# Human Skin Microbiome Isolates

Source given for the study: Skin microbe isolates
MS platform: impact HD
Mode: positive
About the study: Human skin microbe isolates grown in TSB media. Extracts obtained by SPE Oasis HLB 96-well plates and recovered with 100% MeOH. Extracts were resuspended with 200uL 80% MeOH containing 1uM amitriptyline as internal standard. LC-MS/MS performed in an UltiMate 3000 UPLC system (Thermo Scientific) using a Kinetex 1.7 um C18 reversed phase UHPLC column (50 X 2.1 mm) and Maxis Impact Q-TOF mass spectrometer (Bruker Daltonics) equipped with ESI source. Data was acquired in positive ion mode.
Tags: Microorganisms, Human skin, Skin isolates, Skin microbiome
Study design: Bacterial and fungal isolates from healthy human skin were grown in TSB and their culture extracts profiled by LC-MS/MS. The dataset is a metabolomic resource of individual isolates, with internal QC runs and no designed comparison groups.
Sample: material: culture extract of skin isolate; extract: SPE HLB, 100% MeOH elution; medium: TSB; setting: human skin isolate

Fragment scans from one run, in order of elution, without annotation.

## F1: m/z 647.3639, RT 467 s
peak,peak_mz,RelativeIntensity %
1,179.0506,1
2,291.1031,1
3,309.1161,1
4,347.1675,1
5,441.2883,1
6,643.4474,1
7,644.6113,1
8,645.4706,1
9,645.5360,1
10,647.3640,100

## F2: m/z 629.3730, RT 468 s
peak,peak_mz,RelativeIntensity %
1,221.0952,5
2,223.0463,8
3,225.0252,7
4,284.9933,8
5,299.0495,7
6,402.1308,10
7,457.1886,9
8,458.1936,12
9,513.2532,10
10,514.2551,14
11,515.2642,5
12,570.3278,9
13,571.3207,5
14,626.3230,8
15,627.3514,6
16,627.5302,15
17,629.3716,100

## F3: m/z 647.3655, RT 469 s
peak,peak_mz,RelativeIntensity %
1,293.1285,5
2,441.2913,8
3,608.4235,26
4,609.4172,11
5,643.5988,5
6,645.5007,10
7,645.5767,7
8,647.3642,100

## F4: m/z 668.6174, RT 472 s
peak,peak_mz,RelativeIntensity %
1,283.2516,68
2,284.2536,20
3,311.2835,100
4,312.2881,29
5,551.4918,4
6,665.3511,5
7,666.3557,6
8,668.6144,24

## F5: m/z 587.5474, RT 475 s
peak,peak_mz,RelativeIntensity %
1,90.9464,5
2,171.0413,3
3,191.0087,3
4,245.0605,2
5,263.1236,3
6,311.2830,4
7,362.1758,3
8,418.2426,11
9,437.1898,3
10,474.3078,24
11,475.3121,5
12,476.3217,3
13,530.3685,3
14,584.2740,4
15,584.3882,3
16,584.6181,2
17,585.4514,15
18,585.5160,5
19,587.5477,100

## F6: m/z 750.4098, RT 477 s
peak,peak_mz,RelativeIntensity %
1,194.9830,9
2,693.3481,4
3,709.3810,100
4,710.3837,49
5,711.3839,53
6,712.3845,19
7,713.3898,5

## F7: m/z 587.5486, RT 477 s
peak,peak_mz,RelativeIntensity %
1,281.2861,4
2,474.3071,3
3,558.0194,3
4,584.5859,3
5,585.4469,27
6,587.5474,100

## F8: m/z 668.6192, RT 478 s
peak,peak_mz,RelativeIntensity %
1,111.0899,3
2,195.0802,4
3,283.2517,79
4,284.2532,14
5,311.2842,100
6,312.2878,24
7,313.2940,4
8,629.5386,3
9,665.3479,22
10,665.4208,4
11,666.3601,13
12,668.6169,31

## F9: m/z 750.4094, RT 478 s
peak,peak_mz,RelativeIntensity %
1,194.9846,8
2,693.3516,4
3,709.3817,100
4,710.3862,49
5,711.3807,60
6,712.3857,23

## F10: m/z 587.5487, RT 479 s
peak,peak_mz,RelativeIntensity %
1,277.1198,3
2,309.3139,4
3,310.3027,6
4,311.2827,5
5,585.4473,44
6,587.5490,100

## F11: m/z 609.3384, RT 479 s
peak,peak_mz,RelativeIntensity %
1,255.2168,15
2,282.2629,4
3,283.2502,21
4,310.2973,6
5,311.2863,7
6,312.3005,3
7,606.3300,4
8,606.4106,4
9,606.9014,3
10,607.3238,26
11,607.4095,4
12,607.5341,9
13,609.3388,100

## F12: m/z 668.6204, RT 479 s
peak,peak_mz,RelativeIntensity %
1,283.2509,76
2,284.2520,13
3,311.2837,100
4,312.2864,20
5,665.3574,18
6,665.5590,5
7,666.3584,14
8,666.5815,3
9,666.6384,4
10,668.6206,25

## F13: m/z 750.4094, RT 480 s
peak,peak_mz,RelativeIntensity %
1,194.9836,6
2,709.3824,100
3,710.3853,47
4,711.3844,50
5,712.3862,19
6,713.3859,4

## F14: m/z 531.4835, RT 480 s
peak,peak_mz,RelativeIntensity %
1,196.0389,5
2,529.3001,4
3,529.3734,5
4,529.4099,9
5,529.4628,4
6,531.4839,100

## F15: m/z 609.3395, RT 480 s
peak,peak_mz,RelativeIntensity %
1,175.0225,4
2,255.2171,11
3,282.2651,4
4,283.2509,26
5,284.2528,4
6,310.2986,7
7,311.2867,4
8,312.2864,3
9,606.3808,4
10,606.4391,4
11,606.5418,3
12,607.3246,19
13,607.5221,7
14,607.5732,5
15,609.3405,100

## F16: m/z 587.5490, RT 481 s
peak,peak_mz,RelativeIntensity %
1,111.0142,2
2,310.3072,4
3,585.4488,12
4,585.5086,5
5,587.5462,100

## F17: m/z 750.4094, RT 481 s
peak,peak_mz,RelativeIntensity %
1,194.9840,3
2,198.9553,3
3,693.3551,4
4,709.3835,100
5,710.3855,46
6,711.3823,56
7,712.3862,22
8,713.3824,3

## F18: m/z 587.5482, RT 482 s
peak,peak_mz,RelativeIntensity %
1,197.0592,3
2,311.2847,3
3,585.3923,3
4,585.4456,17
5,585.5324,3
6,587.5475,100

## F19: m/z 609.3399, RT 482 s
peak,peak_mz,RelativeIntensity %
1,181.0650,3
2,191.0509,3
3,255.2186,7
4,256.2217,3
5,283.2509,22
6,309.3113,4
7,310.3055,4
8,311.2845,11
9,586.5473,4
10,606.3296,3
11,606.4476,3
12,606.5515,3
13,607.3177,26
14,607.4052,3
15,607.5257,5
16,609.3400,100

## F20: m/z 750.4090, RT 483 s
peak,peak_mz,RelativeIntensity %
1,194.9834,6
2,198.9571,3
3,283.2523,5
4,311.2851,7
5,709.3809,100
6,710.3873,46
7,711.3817,44
8,712.3824,23
9,713.3907,5

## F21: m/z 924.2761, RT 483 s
peak,peak_mz,RelativeIntensity %
1,73.0137,5
2,149.0224,6
3,167.0340,8
4,223.0462,17
5,224.0470,4
6,225.0264,6
7,239.0789,6
8,281.0362,4
9,284.9980,19
10,285.9971,6
11,297.0692,7
12,299.0510,31
13,300.0518,7
14,301.0490,6
15,341.0092,7
16,342.0083,4
17,355.0614,100
18,356.0627,26
19,357.0608,18
20,358.0588,5
21,359.0188,35
22,360.0187,14
23,361.0195,7
24,371.0923,36
25,372.0948,15
26,373.0841,14
27,415.0322,4
28,429.0810,32
29,430.0808,11
30,431.0815,7
31,445.1138,12
32,446.1155,6
33,447.1130,5

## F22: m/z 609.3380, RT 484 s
peak,peak_mz,RelativeIntensity %
1,249.1655,3
2,255.2152,7
3,256.2220,3
4,282.2686,3
5,283.2527,24
6,311.2852,7
7,409.2080,3
8,437.1884,3
9,586.5313,3
10,606.3288,3
11,606.3897,4
12,607.3226,18
13,607.3781,5
14,607.5294,7
15,609.3376,100

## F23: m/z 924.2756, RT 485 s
peak,peak_mz,RelativeIntensity %
1,149.0207,6
2,167.0352,8
3,198.9583,4
4,223.0453,16
5,225.0303,6
6,281.0363,9
7,285.0004,14
8,285.9934,4
9,286.9901,6
10,297.0708,9
11,299.0497,46
12,300.0534,11
13,301.0460,6
14,303.0067,7
15,341.0042,10
16,355.0611,100
17,356.0608,34
18,357.0620,21
19,358.0539,6
20,359.0188,58
21,360.0196,18
22,361.0249,11
23,371.0930,44
24,372.0937,16
25,373.0898,10
26,374.0906,6
27,415.0378,5
28,429.0824,42
29,430.0842,17
30,431.0853,10
31,432.0882,6
32,445.1177,8
33,446.1151,7
34,447.1070,5
35,448.1205,5
36,753.4730,6

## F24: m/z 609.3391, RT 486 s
peak,peak_mz,RelativeIntensity %
1,123.0150,3
2,158.9426,2
3,175.0097,3
4,255.2166,4
5,283.2499,22
6,284.2550,3
7,311.2826,5
8,479.2712,3
9,606.4423,4
10,606.5410,2
11,607.2659,3
12,607.3256,17
13,607.3731,5
14,607.5204,5
15,609.3393,100

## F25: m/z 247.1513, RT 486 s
peak,peak_mz,RelativeIntensity %
1,83.0281,4
2,107.0310,9
3,124.0601,100
4,125.0660,7
5,148.0633,35
6,154.0494,4
7,165.0912,10
8,189.0908,3

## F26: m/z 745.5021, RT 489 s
peak,peak_mz,RelativeIntensity %
1,90.9470,3
2,176.9675,3
3,194.9836,100
4,311.2803,4
5,551.5019,21
6,552.5099,9
7,573.4882,5
8,574.5038,3
9,709.3869,3
10,742.6904,3
11,745.5092,18

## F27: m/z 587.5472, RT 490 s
peak,peak_mz,RelativeIntensity %
1,529.3815,6
2,585.4476,99
3,587.5469,100

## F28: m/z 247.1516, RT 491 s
peak,peak_mz,RelativeIntensity %
1,83.0273,6
2,107.0313,6
3,120.0538,4
4,124.0605,100
5,148.0633,25
6,165.0915,11

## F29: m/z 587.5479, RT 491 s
peak,peak_mz,RelativeIntensity %
1,184.8698,3
2,529.3885,6
3,530.3859,5
4,584.2616,3
5,584.5092,4
6,585.2694,3
7,585.4489,86
8,587.5486,100

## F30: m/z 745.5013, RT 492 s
peak,peak_mz,RelativeIntensity %
1,175.0146,5
2,176.9740,5
3,194.9836,100
4,195.9871,6
5,551.5045,18
6,552.5013,6
7,573.4841,5
8,742.3882,4
9,743.6213,6
10,745.5031,14

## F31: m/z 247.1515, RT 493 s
peak,peak_mz,RelativeIntensity %
1,83.0275,5
2,107.0311,11
3,124.0603,100
4,125.0640,4
5,148.0636,28
6,165.0900,9

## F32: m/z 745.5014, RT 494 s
peak,peak_mz,RelativeIntensity %
1,97.0707,5
2,132.9606,4
3,158.9402,4
4,176.9701,6
5,194.9837,100
6,195.9888,5
7,333.1161,4
8,551.4991,13
9,552.4963,9
10,573.4886,7
11,574.4816,4
12,742.6777,5
13,743.3818,4
14,743.4919,7
15,743.6444,6
16,745.5009,28

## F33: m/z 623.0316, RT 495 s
peak,peak_mz,RelativeIntensity %
1,125.9655,8
2,204.9532,8
3,245.9220,5
4,269.9267,6
5,287.9352,8
6,289.9334,6
7,290.9151,7
8,291.9227,5
9,309.9344,6
10,311.9371,5
11,331.9429,16
12,333.9418,5
13,351.9511,18
14,352.9427,6
15,353.9445,8
16,354.9332,5
17,371.9574,5
18,373.9584,5
19,393.9644,35
20,395.9572,7
21,413.9709,27
22,415.9647,21
23,455.9807,23
24,457.9792,14
25,475.9903,32
26,477.9822,57
27,494.0014,6
28,540.0035,100
29,541.0045,14
30,558.0142,45
31,619.4542,7
32,620.4290,6
33,621.3029,7
34,621.3937,6
35,623.0337,96

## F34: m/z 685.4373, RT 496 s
peak,peak_mz,RelativeIntensity %
1,683.4210,1
2,685.4373,100

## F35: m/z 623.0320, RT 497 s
peak,peak_mz,RelativeIntensity %
1,125.9636,5
2,245.9215,6
3,247.9234,4
4,267.9261,4
5,274.9174,5
6,287.9380,6
7,289.9287,11
8,291.9262,4
9,311.9349,6
10,329.9485,7
11,331.9425,16
12,333.9477,5
13,351.9473,5
14,353.9460,7
15,373.9572,7
16,393.9642,24
17,411.9694,4
18,413.9677,11
19,414.9634,5
20,415.9662,17
21,455.9832,29
22,457.9753,7
23,475.9895,21
24,477.9845,40
25,478.9781,6
26,493.9966,4
27,540.0044,100
28,541.0084,11
29,558.0137,25
30,620.4429,4
31,621.3721,4
32,623.0314,85

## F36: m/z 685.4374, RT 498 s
peak,peak_mz,RelativeIntensity %
1,685.4373,100

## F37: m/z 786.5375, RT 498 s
peak,peak_mz,RelativeIntensity %
1,105.0406,18
2,122.0683,11
3,124.0600,100
4,125.0632,11
5,194.9831,4
6,439.2008,5
7,440.2021,3
8,495.2651,35
9,496.2640,14
10,497.2707,3
11,551.3273,46
12,552.3307,22
13,607.3912,41
14,608.3900,23
15,609.3957,4
16,663.4537,30
17,664.4586,17
18,665.4533,3
19,784.1904,4

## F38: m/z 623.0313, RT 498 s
peak,peak_mz,RelativeIntensity %
1,125.9654,4
2,204.9551,7
3,208.9464,4
4,269.9264,8
5,287.9365,5
6,289.9342,4
7,290.9137,5
8,291.9249,4
9,309.9367,4
10,311.9363,4
11,329.9460,7
12,331.9484,13
13,333.9380,6
14,349.9568,4
15,351.9498,11
16,353.9492,4
17,373.9713,4
18,393.9652,24
19,395.9585,9
20,411.9769,4
21,413.9704,16
22,415.9700,15
23,416.9590,3
24,455.9831,23
25,457.9766,10
26,475.9877,14
27,477.9860,40
28,478.9687,4
29,496.0015,4
30,540.0043,100
31,541.0082,11
32,558.0185,31
33,623.0301,79

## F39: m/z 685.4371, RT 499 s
peak,peak_mz,RelativeIntensity %
1,685.4368,100

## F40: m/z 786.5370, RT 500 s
peak,peak_mz,RelativeIntensity %
1,105.0404,10
2,122.0700,14
3,124.0601,100
4,125.0640,6
5,439.1965,6
6,495.2614,36
7,496.2638,14
8,551.3278,39
9,552.3318,17
10,553.3328,4
11,607.3926,37
12,608.3939,18
13,663.4512,30
14,664.4566,13
15,665.4559,5
